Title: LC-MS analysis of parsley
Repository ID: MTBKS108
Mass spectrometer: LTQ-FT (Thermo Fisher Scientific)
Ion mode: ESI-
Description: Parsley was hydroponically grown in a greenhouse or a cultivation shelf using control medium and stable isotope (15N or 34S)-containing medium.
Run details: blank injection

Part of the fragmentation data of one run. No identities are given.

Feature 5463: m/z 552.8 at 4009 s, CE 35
M/Z,I(rel)
203.8,28
219.9,10
221.9,86
308.8,4
406.1,12
454.2,11
456.3,100
507.3,7
508.6,10
514.3,18
516.3,15
531.9,18
534.4,16
535.4,8

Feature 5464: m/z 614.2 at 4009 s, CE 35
M/Z,I(rel)
178.1,22
342.4,19
459.5,17
469.6,21
516.9,14
553.0,15
554.4,25
567.1,18
568.1,79
570.0,81
594.7,31
595.8,100
597.3,15
609.7,23

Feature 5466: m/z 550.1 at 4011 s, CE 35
M/Z,I(rel)
201.9,20
219.9,73
437.9,6
454.2,100
488.2,5
496.9,5
503.3,4
506.4,7
512.3,14
514.2,35
526.7,8
531.2,9

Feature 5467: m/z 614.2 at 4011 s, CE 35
M/Z,I(rel)
485.7,39
508.5,31
518.3,84
527.4,21
542.9,24
545.1,81
551.5,23
565.4,32
568.5,100
569.9,51
590.9,30
595.2,31
595.9,51
614.6,35

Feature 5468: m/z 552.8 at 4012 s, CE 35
M/Z,I(rel)
202.0,5
203.8,10
221.8,55
351.6,9
456.2,100
457.2,26
484.9,7
506.4,7
507.2,8
514.1,6
516.2,10
517.3,5
534.4,15
535.2,8

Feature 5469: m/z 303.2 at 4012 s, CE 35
M/Z,I(rel)
285.2,100

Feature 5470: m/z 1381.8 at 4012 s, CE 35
M/Z,I(rel)
1289.0,79
1320.7,100

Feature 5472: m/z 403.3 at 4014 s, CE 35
M/Z,I(rel)
211.2,7
261.4,6
289.1,7
317.3,8
339.3,100
343.2,7
357.3,83
359.4,18
362.1,5
367.1,23
375.4,6
384.9,13
385.5,15
388.1,12

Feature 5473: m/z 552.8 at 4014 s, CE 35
M/Z,I(rel)
203.9,22
222.0,46
222.9,5
248.9,6
455.2,7
456.3,100
457.4,19
465.9,8
484.8,5
507.2,17
514.2,11
516.1,10
534.1,5
535.0,15

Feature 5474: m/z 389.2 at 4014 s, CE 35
M/Z,I(rel)
173.0,5
219.2,5
233.2,6
281.2,10
289.3,7
303.0,7
321.0,5
327.4,7
343.1,40
347.1,6
353.4,12
371.2,100
372.4,20
373.3,5

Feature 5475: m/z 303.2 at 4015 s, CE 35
M/Z,I(rel)
285.2,100
287.2,6

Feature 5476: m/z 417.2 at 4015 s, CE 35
M/Z,I(rel)
217.1,7
220.9,6
237.2,7
255.0,10
285.6,7
335.2,20
345.4,22
353.3,100
371.1,83
373.0,41
381.0,11
385.2,9
386.1,21
399.2,47
